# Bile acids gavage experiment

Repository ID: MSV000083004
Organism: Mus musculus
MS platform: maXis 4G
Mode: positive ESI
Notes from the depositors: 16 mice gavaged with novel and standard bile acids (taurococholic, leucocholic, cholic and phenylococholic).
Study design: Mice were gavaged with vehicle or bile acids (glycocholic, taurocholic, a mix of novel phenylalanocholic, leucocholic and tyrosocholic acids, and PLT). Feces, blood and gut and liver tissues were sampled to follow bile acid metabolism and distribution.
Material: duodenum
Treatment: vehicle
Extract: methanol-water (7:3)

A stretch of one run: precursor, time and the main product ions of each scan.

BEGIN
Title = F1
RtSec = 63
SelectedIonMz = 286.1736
84.083 12
86.094 6
95.062 5
102.053 5
110.034 4
110.070 7
116.074 5
129.102 9
130.090 8
136.018 10
147.110 6
153.041 100
154.028 19
169.099 7
169.131 4
171.077 4
175.116 7
183.116 7
213.095 6
215.136 11
235.083 4
244.163 5
END

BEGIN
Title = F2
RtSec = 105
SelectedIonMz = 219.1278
84.083 4
86.097 10
93.046 9
95.056 5
110.049 3
110.071 100
111.075 11
120.077 10
138.060 3
147.113 3
152.083 4
156.076 49
157.073 6
157.135 4
158.084 5
162.104 6
170.066 4
174.100 4
190.133 3
207.119 6
214.128 3
END

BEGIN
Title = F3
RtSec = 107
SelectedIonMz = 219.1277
83.063 6
91.055 4
93.045 14
95.063 9
103.054 4
108.084 4
110.072 100
111.072 7
120.079 4
138.068 5
156.075 36
157.080 6
162.104 9
END

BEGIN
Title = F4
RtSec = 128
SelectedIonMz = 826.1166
188.069 62
189.072 6
205.096 30
621.957 3
622.029 100
623.030 13
END

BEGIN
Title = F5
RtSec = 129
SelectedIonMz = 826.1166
188.069 50
189.074 6
205.096 24
206.098 4
622.027 100
623.029 13
624.032 4
END

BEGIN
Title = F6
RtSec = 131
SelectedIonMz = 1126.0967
188.069 62
189.074 7
205.096 100
206.101 11
922.016 17
END

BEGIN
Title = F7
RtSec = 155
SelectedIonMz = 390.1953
86.098 92
102.055 70
110.071 98
120.079 59
129.062 40
129.101 100
132.103 95
143.117 58
169.133 42
171.111 39
173.091 76
187.072 44
189.121 49
195.073 69
197.126 41
201.087 55
213.086 86
217.132 78
231.096 100
241.080 44
243.132 76
258.106 42
END

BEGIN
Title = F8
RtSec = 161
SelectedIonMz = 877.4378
110.074 3
215.134 3
244.133 3
245.110 3
267.107 3
352.197 9
356.139 6
387.160 2
424.143 3
465.196 3
481.236 2
486.221 3
493.197 6
526.254 3
635.308 9
663.309 23
664.311 9
707.333 7
708.336 2
875.397 4
875.466 5
877.439 100
END

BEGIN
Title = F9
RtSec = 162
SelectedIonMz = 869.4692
200.105 7
217.115 9
244.127 11
244.165 6
245.184 41
246.193 7
260.158 6
272.167 6
302.134 7
316.119 6
325.184 20
358.205 15
366.139 8
396.221 6
444.296 6
461.280 6
506.248 8
568.335 9
626.310 8
866.372 10
867.405 6
869.469 100
END

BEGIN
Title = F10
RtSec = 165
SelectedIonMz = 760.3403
129.102 6
148.060 3
185.091 3
213.088 11
230.150 3
242.144 3
249.107 22
326.169 12
377.200 7
454.231 13
455.234 3
478.251 8
479.256 3
568.269 4
607.285 3
687.324 4
736.337 3
751.336 3
751.836 5
757.376 9
758.391 13
760.340 100
END

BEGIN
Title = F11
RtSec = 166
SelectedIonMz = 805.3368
129.103 42
147.077 8
187.073 8
187.107 12
213.085 12
215.139 9
226.116 22
229.114 11
229.153 10
244.131 19
316.107 11
344.125 10
346.130 8
373.174 21
427.191 8
433.175 36
585.252 12
716.283 8
802.422 11
803.393 13
803.414 13
805.341 100
END

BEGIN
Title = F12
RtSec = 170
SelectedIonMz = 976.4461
215.133 3
229.148 3
313.156 3
316.146 4
341.175 3
343.203 6
435.185 3
458.253 5
488.275 4
515.215 4
515.254 3
530.279 4
532.222 18
533.217 7
534.230 4
562.219 3
570.333 3
571.302 3
686.293 3
972.497 3
974.498 5
976.445 100
END

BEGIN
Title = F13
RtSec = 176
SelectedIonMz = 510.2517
120.081 11
129.102 15
143.116 11
147.111 10
157.059 16
175.070 17
187.143 13
197.125 10
201.121 9
203.068 33
203.103 16
215.139 14
217.082 10
240.133 17
258.142 12
260.087 100
261.084 12
309.151 10
327.164 31
345.175 29
373.172 21
447.215 20
END

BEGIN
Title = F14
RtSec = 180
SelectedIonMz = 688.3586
169.099 37
201.121 32
203.100 28
213.085 25
215.136 31
228.134 36
229.116 41
229.152 24
240.133 26
243.108 67
243.133 31
244.134 22
244.165 100
245.111 25
296.194 46
297.153 22
300.152 22
314.186 79
342.183 28
438.206 25
551.291 22
686.380 30
END

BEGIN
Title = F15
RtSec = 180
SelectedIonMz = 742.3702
110.071 13
156.076 52
187.105 16
201.122 22
215.141 18
229.153 13
244.131 11
269.160 19
270.104 13
272.158 15
342.122 11
384.151 26
384.190 12
455.220 13
456.220 16
471.221 20
474.211 19
483.210 25
484.223 12
558.250 91
559.259 19
742.372 100
END

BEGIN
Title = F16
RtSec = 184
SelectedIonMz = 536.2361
86.098 27
110.072 25
120.082 26
129.103 63
136.076 47
141.066 61
147.074 19
159.080 32
171.115 27
173.127 44
183.113 19
187.105 25
187.141 21
189.070 26
197.125 19
199.066 21
199.106 21
201.122 93
215.137 18
243.131 22
256.091 100
274.105 46
END

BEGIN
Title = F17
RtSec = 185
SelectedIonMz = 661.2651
86.099 36
129.102 25
158.044 37
185.092 24
185.130 27
201.086 19
201.121 44
203.064 26
215.141 20
216.093 22
225.117 20
227.100 22
228.133 21
229.121 19
229.150 27
231.061 54
242.148 19
272.164 22
273.070 56
344.181 19
388.097 100
473.186 26
END

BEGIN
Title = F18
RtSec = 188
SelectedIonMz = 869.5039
187.107 7
215.140 7
217.117 13
227.097 8
229.152 18
244.133 9
263.138 12
318.174 12
340.188 7
342.136 6
343.162 9
358.169 6
377.162 6
431.257 14
439.253 7
454.226 9
470.220 7
657.352 43
658.350 16
867.369 6
867.484 8
869.509 100
END

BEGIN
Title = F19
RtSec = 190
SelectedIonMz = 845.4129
187.108 15
213.090 10
227.098 19
229.157 14
243.132 11
245.113 13
301.147 10
303.103 18
342.133 14
344.151 9
373.208 100
374.139 63
374.210 17
377.148 14
403.181 13
413.167 10
456.176 12
502.254 19
530.248 28
631.298 12
644.302 9
845.414 100
END

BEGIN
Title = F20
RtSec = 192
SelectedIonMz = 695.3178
175.108 34
185.091 16
203.104 51
229.113 19
242.110 35
243.113 16
257.123 35
260.121 75
279.131 18
302.114 15
345.211 73
373.206 100
374.209 30
417.141 39
454.265 15
472.273 57
548.179 17
603.322 17
692.326 21
693.322 22
693.361 26
695.324 84
END

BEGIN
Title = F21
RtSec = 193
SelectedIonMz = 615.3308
86.098 30
102.056 22
143.117 66
171.111 57
187.104 29
200.102 24
201.123 21
203.102 34
213.082 21
215.138 34
217.078 26
217.116 100
223.108 30
227.099 27
229.116 47
229.151 28
242.149 22
243.133 25
244.167 22
286.136 21
332.143 22
357.177 31
END

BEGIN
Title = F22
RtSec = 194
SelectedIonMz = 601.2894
143.117 15
171.114 16
173.093 14
187.104 13
201.122 100
215.139 17
217.118 55
228.133 21
229.116 45
229.152 26
243.133 18
244.129 17
246.146 16
271.141 31
285.157 21
312.155 17
313.226 18
330.166 22
341.215 15
356.228 42
384.221 39
442.273 28
END

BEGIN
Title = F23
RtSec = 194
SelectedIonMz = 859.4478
129.104 23
215.138 22
228.135 29
229.154 20
243.133 21
244.096 19
247.137 20
261.144 16
300.184 21
473.233 15
489.224 18
501.233 32
502.225 16
572.293 25
583.267 22
600.302 64
601.265 16
614.317 24
713.379 25
856.419 26
857.452 17
859.450 100
END

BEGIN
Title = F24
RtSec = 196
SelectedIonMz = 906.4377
288.119 10
362.190 7
387.193 8
416.175 32
502.246 9
517.257 7
527.240 16
529.255 7
545.255 20
635.282 16
638.277 11
656.288 21
657.285 8
674.299 28
675.301 8
706.322 10
759.381 8
769.378 11
787.384 29
788.383 12
888.443 9
906.443 100
END

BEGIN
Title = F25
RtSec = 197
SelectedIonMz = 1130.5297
366.142 7
494.260 6
503.248 9
508.243 5
515.283 6
590.297 5
602.317 8
628.282 11
628.327 5
673.350 5
685.329 7
731.356 5
733.365 5
871.362 9
872.385 8
937.435 5
942.426 10
943.424 6
1055.505 12
1055.647 6
1056.512 10
1130.532 100
END

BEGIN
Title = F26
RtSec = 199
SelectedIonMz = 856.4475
187.110 10
215.141 9
229.117 10
229.152 55
247.110 7
315.161 11
330.142 8
341.205 8
357.207 8
399.217 9
414.233 13
415.231 23
443.220 28
500.245 10
517.274 21
600.309 11
610.301 19
611.281 23
628.306 100
629.308 27
630.315 10
856.451 85
END

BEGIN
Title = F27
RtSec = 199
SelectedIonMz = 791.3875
129.103 18
183.147 30
186.124 15
187.111 14
201.118 14
211.143 64
214.119 27
215.139 23
216.097 9
229.155 23
293.113 18
311.171 28
368.143 44
369.141 10
374.205 24
424.257 11
463.212 10
503.247 19
578.279 100
579.281 42
587.308 10
789.421 12
END

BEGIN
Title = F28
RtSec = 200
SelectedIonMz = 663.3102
187.107 24
201.124 25
202.080 16
215.136 18
228.130 13
229.154 16
242.114 14
285.119 15
303.129 36
358.170 13
361.183 15
368.153 15
386.170 40
404.180 19
499.197 14
517.209 36
535.213 21
628.340 100
629.347 34
660.356 16
661.345 20
663.314 39
END

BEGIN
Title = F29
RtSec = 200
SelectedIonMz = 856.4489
86.099 10
147.077 11
215.138 14
229.123 20
229.155 54
263.137 10
275.066 12
339.201 10
341.183 10
343.195 11
356.191 16
357.215 11
415.236 17
443.227 29
500.247 14
501.259 11
517.265 25
610.299 39
611.292 22
628.308 72
629.310 25
856.460 100
END

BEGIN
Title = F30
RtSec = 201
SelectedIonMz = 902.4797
120.082 11
187.111 12
215.138 14
229.154 15
279.170 50
280.172 11
304.149 71
357.209 11
375.184 30
376.189 12
397.207 21
398.205 11
415.217 20
468.249 14
486.252 35
500.305 14
528.298 35
571.349 18
581.326 24
599.339 100
600.343 38
902.489 45
END

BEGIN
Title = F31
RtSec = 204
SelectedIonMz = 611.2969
129.102 28
147.079 27
185.131 20
186.086 18
201.123 25
202.077 17
203.100 18
215.139 37
226.115 19
227.101 16
229.126 17
229.154 54
243.105 16
243.135 22
244.127 100
245.127 16
267.111 19
279.132 17
288.116 22
314.164 18
368.154 31
454.266 28
END

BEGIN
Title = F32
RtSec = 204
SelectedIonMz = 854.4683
187.107 16
229.150 14
300.159 22
427.230 13
445.226 13
509.268 18
510.269 21
527.297 22
538.263 39
539.264 17
540.314 14
555.286 56
556.292 24
596.306 14
640.377 19
641.348 16
651.345 45
652.355 25
668.372 100
669.377 36
670.340 14
854.459 27
END

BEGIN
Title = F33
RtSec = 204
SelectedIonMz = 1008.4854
116.070 9
215.135 18
279.130 30
390.163 12
403.181 9
408.178 18
474.228 11
484.239 8
502.250 36
503.246 16
583.317 8
584.305 9
601.315 39
602.333 10
631.280 14
712.337 23
730.363 100
731.371 31
1005.511 11
1006.484 8
1006.548 18
1008.493 60
END

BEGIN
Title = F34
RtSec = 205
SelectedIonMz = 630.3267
129.105 10
187.107 23
203.102 24
215.139 18
216.097 12
228.133 33
229.115 10
229.153 40
243.128 10
245.112 100
246.120 14
272.171 12
313.153 10
342.204 11
350.167 13
376.148 10
399.222 14
414.215 10
515.260 14
627.354 9
628.364 12
630.329 24
END

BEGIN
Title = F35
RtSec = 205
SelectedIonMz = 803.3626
229.117 20
229.154 42
230.112 22
344.175 19
364.188 19
387.179 25
487.232 25
504.193 19
529.254 20
546.282 20
558.253 100
559.260 46
560.277 25
575.198 23
617.290 41
656.294 24
674.287 25
787.375 25
799.440 33
800.432 36
800.462 32
801.438 58
END

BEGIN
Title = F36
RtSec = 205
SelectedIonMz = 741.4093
129.101 18
187.108 14
197.134 14
199.108 19
211.150 17
212.103 17
213.087 13
213.157 13
215.138 18
227.101 74
228.105 15
244.129 37
300.168 14
303.165 18
340.185 37
373.168 60
374.173 16
454.226 16
496.270 16
512.230 14
529.259 100
530.261 33
END

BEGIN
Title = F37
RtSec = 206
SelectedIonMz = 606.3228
147.077 17
187.109 16
187.144 100
188.147 15
199.182 15
201.119 20
203.100 12
211.143 28
213.161 18
215.138 50
216.139 18
229.154 14
230.113 13
242.146 19
243.111 13
243.135 20
244.133 20
341.216 33
344.181 99
345.184 16
392.179 14
473.227 12
END

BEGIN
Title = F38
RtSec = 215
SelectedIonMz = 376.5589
86.098 32
110.072 19
120.081 100
129.104 28
157.098 17
159.092 16
169.135 22
172.116 14
173.127 21
175.120 16
183.150 22
185.096 18
201.120 24
211.146 13
217.135 28
219.148 20
229.150 28
235.120 14
255.146 14
263.138 78
264.145 17
272.167 16
END

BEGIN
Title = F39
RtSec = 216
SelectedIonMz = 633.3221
86.098 31
101.074 32
110.072 23
120.082 41
129.101 38
136.075 30
159.094 26
185.127 63
187.106 26
199.103 26
201.122 29
205.094 31
213.085 30
215.134 34
227.103 57
229.153 100
242.150 54
243.132 27
249.117 23
249.155 32
334.145 22
361.220 25
END

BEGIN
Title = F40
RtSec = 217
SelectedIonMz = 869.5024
228.131 13
272.160 49
371.222 26
398.166 16
467.259 40
481.277 14
485.274 27
499.283 12
552.350 16
553.259 14
570.289 18
570.359 35
580.344 74
581.348 38
598.355 100
599.356 47
622.278 13
628.328 30
666.346 16
683.370 30
684.376 12
869.509 68
END

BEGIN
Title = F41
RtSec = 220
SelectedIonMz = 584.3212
86.098 13
129.101 25
136.077 17
183.149 100
185.164 34
187.105 12
199.178 17
201.123 17
211.143 83
213.159 47
227.173 49
228.131 15
229.152 79
244.126 16
247.112 41
284.197 15
286.174 57
340.258 26
357.175 12
360.210 13
479.254 71
479.755 44
END

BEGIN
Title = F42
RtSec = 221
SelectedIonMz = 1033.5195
357.218 6
397.208 8
415.213 13
435.190 100
436.189 20
437.186 8
468.249 7
486.254 29
487.255 7
506.224 38
507.231 13
510.297 9
528.298 25
529.298 8
571.340 8
581.324 15
582.335 5
599.337 99
600.338 24
601.343 7
619.307 6
1033.524 42
END

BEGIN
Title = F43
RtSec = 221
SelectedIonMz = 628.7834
86.099 8
105.067 18
147.111 11
159.089 7
181.058 11
188.100 8
199.072 13
201.121 7
215.139 10
216.097 100
217.103 9
229.146 7
245.125 8
278.156 8
328.111 10
345.138 22
346.138 7
373.147 7
459.185 7
522.273 42
523.276 21
628.779 20
END

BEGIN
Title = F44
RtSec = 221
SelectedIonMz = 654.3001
143.117 82
171.112 100
173.128 14
187.107 13
201.123 48
203.102 23
211.143 11
225.160 14
229.150 13
270.178 74
271.181 13
276.151 14
344.181 13
371.227 33
372.229 16
385.238 11
569.249 13
637.257 12
650.843 17
651.346 45
652.347 13
654.298 19
END

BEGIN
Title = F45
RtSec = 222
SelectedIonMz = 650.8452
129.104 19
143.118 98
171.113 87
187.107 17
201.123 32
203.102 36
215.140 22
225.160 19
227.171 17
229.117 25
229.152 21
230.077 24
245.109 19
258.144 24
270.179 92
272.168 18
276.153 21
345.218 17
371.224 27
407.198 21
536.309 17
650.849 100
END

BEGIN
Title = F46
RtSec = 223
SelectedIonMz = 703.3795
86.098 27
110.072 20
129.106 20
159.092 29
185.128 23
187.107 22
197.127 30
200.135 25
201.122 45
215.136 51
228.133 31
229.117 67
229.153 25
243.133 94
263.137 21
342.199 56
356.220 20
358.158 32
443.245 20
471.242 100
472.249 25
584.346 20
END

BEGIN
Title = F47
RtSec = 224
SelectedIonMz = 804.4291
86.097 15
110.074 12
120.079 16
187.107 38
211.143 18
215.139 30
221.115 15
229.115 20
243.134 41
263.138 13
314.202 13
342.203 51
358.160 22
358.197 15
443.244 21
471.243 100
472.241 25
556.335 18
572.287 21
584.331 37
585.333 17
804.423 27
END

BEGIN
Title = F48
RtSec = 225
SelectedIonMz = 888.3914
120.080 12
159.092 12
187.105 13
213.087 16
214.116 14
229.153 26
230.116 15
263.137 21
279.098 19
288.103 18
312.158 18
367.196 14
376.145 17
391.196 21
401.201 100
402.204 28
435.177 14
454.230 16
489.234 31
611.328 45
886.468 14
888.396 83
END

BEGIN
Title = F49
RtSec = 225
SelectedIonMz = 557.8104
136.075 7
172.116 13
199.141 7
201.085 9
201.121 7
215.138 27
217.136 100
218.137 12
219.133 8
227.101 8
228.132 16
229.117 7
229.154 10
245.130 25
247.109 13
260.195 9
272.122 8
316.168 5
340.186 6
341.213 6
486.289 27
487.296 9
END

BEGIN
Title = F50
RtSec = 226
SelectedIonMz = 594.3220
86.098 28
120.082 47
129.103 51
147.076 27
156.075 31
159.088 36
169.136 28
185.164 37
187.145 34
201.122 55
211.143 35
214.121 34
215.134 41
217.136 77
229.153 100
230.074 39
243.131 27
245.130 46
263.137 41
272.174 43
359.174 30
592.296 35
END

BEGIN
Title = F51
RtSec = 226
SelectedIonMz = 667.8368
86.096 11
110.072 9
129.103 13
132.103 10
136.077 13
155.082 12
173.126 9
187.107 10
203.142 8
215.137 28
226.118 34
229.154 27
230.157 9
242.146 10
244.128 13
284.136 23
357.213 100
358.201 32
403.194 51
404.196 19
459.246 9
665.329 12
END

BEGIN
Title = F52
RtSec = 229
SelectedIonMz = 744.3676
229.154 14
247.109 98
248.114 14
260.087 10
263.140 11
283.171 27
331.120 12
402.161 50
459.244 16
471.262 9
487.248 12
513.302 17
514.298 12
515.244 32
516.247 13
529.278 100
530.287 27
554.298 10
614.315 14
628.345 15
741.411 12
742.398 17
END

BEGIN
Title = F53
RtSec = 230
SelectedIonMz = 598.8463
86.098 11
143.118 13
157.133 54
171.108 6
185.126 42
186.130 8
229.154 9
242.149 100
243.152 15
275.169 7
284.192 6
327.127 9
327.237 55
328.238 10
342.127 8
345.142 10
355.230 36
356.227 6
421.731 8
422.238 7
455.214 11
568.296 7
END

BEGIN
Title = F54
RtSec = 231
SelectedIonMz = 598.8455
86.098 9
129.101 7
136.077 7
143.119 7
157.133 53
158.136 6
159.078 6
171.111 8
185.128 43
199.179 7
229.154 11
242.149 100
243.150 16
275.170 7
327.124 7
327.236 37
328.239 10
342.127 8
355.231 24
388.251 8
421.731 12
455.212 13
END

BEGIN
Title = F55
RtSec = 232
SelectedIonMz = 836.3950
120.078 13
185.161 13
203.065 13
213.161 12
215.135 14
229.154 31
244.132 12
280.125 14
318.170 13
326.204 65
332.124 16
389.211 20
453.173 13
513.298 16
520.254 24
521.265 49
522.181 14
522.250 14
730.848 13
833.402 49
834.458 100
836.402 21
END

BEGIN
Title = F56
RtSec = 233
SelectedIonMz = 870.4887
183.150 9
211.143 14
286.145 11
286.176 77
287.178 14
298.137 9
373.175 9
385.243 16
415.218 14
458.255 12
468.242 37
486.251 67
487.255 23
500.239 11
557.322 15
567.309 14
568.316 10
585.323 100
586.322 22
587.322 12
613.327 9
870.491 13
END

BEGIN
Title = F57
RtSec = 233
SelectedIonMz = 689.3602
136.075 42
147.077 37
201.120 27
215.137 100
228.134 33
229.153 61
243.132 37
245.123 31
247.111 32
263.136 29
279.131 63
316.148 60
329.182 32
344.178 33
429.226 42
444.201 44
445.193 28
485.264 32
529.290 35
557.291 65
558.282 37
687.383 29
END

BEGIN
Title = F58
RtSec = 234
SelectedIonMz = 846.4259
244.128 100
245.129 12
357.209 5
843.426 4
844.444 3
846.435 13
END

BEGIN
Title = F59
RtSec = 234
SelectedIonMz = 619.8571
86.099 6
101.073 4
120.081 4
159.089 5
171.113 9
173.126 4
185.163 5
187.142 4
199.183 4
201.125 9
215.138 7
229.153 100
230.158 15
263.138 8
270.180 11
279.131 6
296.190 4
315.165 4
358.203 4
443.220 4
511.328 4
540.005 5
END

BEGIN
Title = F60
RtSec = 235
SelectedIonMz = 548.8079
86.098 13
120.084 6
129.101 7
136.076 7
159.087 7
173.127 8
187.106 9
199.181 7
201.123 12
213.162 6
215.135 10
220.104 5
229.120 6
229.153 18
263.138 100
264.142 15
302.156 6
320.155 7
460.253 9
478.261 8
494.262 10
496.267 9
END
